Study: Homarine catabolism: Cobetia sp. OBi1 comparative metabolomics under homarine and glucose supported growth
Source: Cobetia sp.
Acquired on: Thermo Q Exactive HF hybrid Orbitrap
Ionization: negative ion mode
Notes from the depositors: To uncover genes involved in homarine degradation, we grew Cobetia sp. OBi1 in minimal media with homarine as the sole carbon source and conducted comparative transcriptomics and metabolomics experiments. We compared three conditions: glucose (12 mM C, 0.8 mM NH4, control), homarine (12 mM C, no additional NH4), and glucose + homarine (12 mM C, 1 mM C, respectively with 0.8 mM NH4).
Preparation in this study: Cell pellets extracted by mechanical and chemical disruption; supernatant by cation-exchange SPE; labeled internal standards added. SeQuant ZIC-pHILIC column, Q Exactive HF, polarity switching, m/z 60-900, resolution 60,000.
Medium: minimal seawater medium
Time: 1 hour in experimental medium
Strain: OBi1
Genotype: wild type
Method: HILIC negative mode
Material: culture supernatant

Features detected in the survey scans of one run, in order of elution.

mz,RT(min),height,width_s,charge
239.105,18.33,8.2e4,14,-
185.046,18.33,8.0e4,11,-
246.100,18.33,7.7e4,9,-
127.014,18.33,7.2e4,30,-
172.071,18.33,7.0e4,8,-
93.045,18.33,5.8e4,15,-
149.054,18.35,8.6e4,22,-
206.163,18.35,8.1e4,42,-
61.027,18.35,5.7e4,5,-
99.008,18.38,8.7e4,41,-
141.066,18.41,7.7e4,30,-
211.074,18.42,7.8e4,31,-
174.067,18.44,1.7e5,25,-
118.941,18.44,8.7e4,13,-
172.051,18.44,6.6e4,6,-
206.068,18.44,6.5e4,11,-
124.040,18.44,5.2e4,9,-
185.010,18.44,5.0e4,10,-
93.034,18.47,2.9e5,98,-
117.045,18.47,9.2e4,28,-
219.089,18.47,8.9e4,12,-
168.077,18.47,8.0e4,9,-
61.004,18.47,7.9e4,27,-
132.020,18.47,7.3e4,12,-
119.035,18.47,7.2e4,23,-
68.024,18.47,6.7e4,9,-
135.038,18.47,6.6e4,10,-
115.050,18.47,5.9e4,10,-
112.014,18.47,5.3e4,17,-
215.069,18.47,5.1e4,9,-
283.630,18.49,6.2e4,69,-
135.019,18.49,6.0e4,12,-
114.935,18.49,5.3e4,8,-
165.041,18.50,6.6e4,26,-
95.979,18.52,2.5e5,73,-
113.023,18.52,6.8e4,21,-
96.959,18.54,3.3e5,132,-
284.268,18.54,6.6e4,10,-
138.941,18.54,6.1e4,24,-
151.070,18.54,5.2e4,8,-
117.019,18.55,1.5e5,15,-
111.937,18.55,1.3e5,69,-
157.011,18.55,1.2e5,35,-
191.057,18.55,1.2e5,14,-
199.062,18.55,1.0e5,8,-
176.046,18.55,9.2e4,28,-
226.074,18.55,8.2e4,12,-
227.602,18.55,8.2e4,25,-
148.062,18.55,8.0e4,19,-
162.030,18.57,7.6e4,13,-
121.044,18.57,5.1e4,7,-
108.019,18.60,3.7e5,7,-
61.001,18.60,3.4e5,51,-
61.009,18.60,9.2e4,41,-
126.019,18.60,6.0e4,10,-
123.030,18.60,5.4e4,13,-
158.016,18.61,9.6e4,5,-
227.598,18.61,8.0e4,7,-
61.017,18.61,7.1e4,10,-
214.081,18.63,2.8e5,147,-
159.011,18.63,8.4e4,14,-
290.903,18.63,5.5e4,13,-
146.024,18.65,7.4e4,52,-
112.985,18.65,5.2e4,5,-
141.001,18.66,2.0e5,69,-
61.036,18.66,1.0e5,12,-
325.185,18.66,8.2e4,24,-
227.601,18.68,8.9e4,11,-
238.889,18.68,6.2e4,4,-
109.941,18.69,2.4e5,104,-
188.094,18.71,6.8e4,32,-
96.044,18.71,6.7e4,21,-
101.023,18.72,2.0e5,212,-
185.083,18.72,1.8e5,11,-
119.061,18.72,1.7e5,5,-
155.036,18.72,9.1e4,24,-
164.065,18.72,8.7e4,12,-
215.094,18.72,8.3e4,6,-
127.014,18.72,8.2e4,12,-
61.027,18.72,8.1e4,27,-
126.019,18.72,5.2e4,6,-
96.019,18.72,5.2e4,13,-
202.073,18.74,4.0e5,5,-
144.056,18.74,3.8e5,6,-
152.046,18.74,3.7e5,7,-
146.035,18.74,3.3e5,6,-
198.078,18.74,3.2e5,7,-
172.062,18.74,3.2e5,7,-
114.019,18.74,3.1e5,9,-
216.089,18.74,2.8e5,6,-
89.013,18.74,2.7e5,6,-
134.072,18.74,2.7e5,6,-
94.004,18.74,2.5e5,7,-
140.046,18.74,2.4e5,23,-
228.089,18.74,2.2e5,5,-
76.003,18.74,2.2e5,8,-
117.020,18.74,2.1e5,6,-
161.083,18.74,2.1e5,7,-
120.019,18.74,2.1e5,5,-
158.047,18.74,2.1e5,11,-
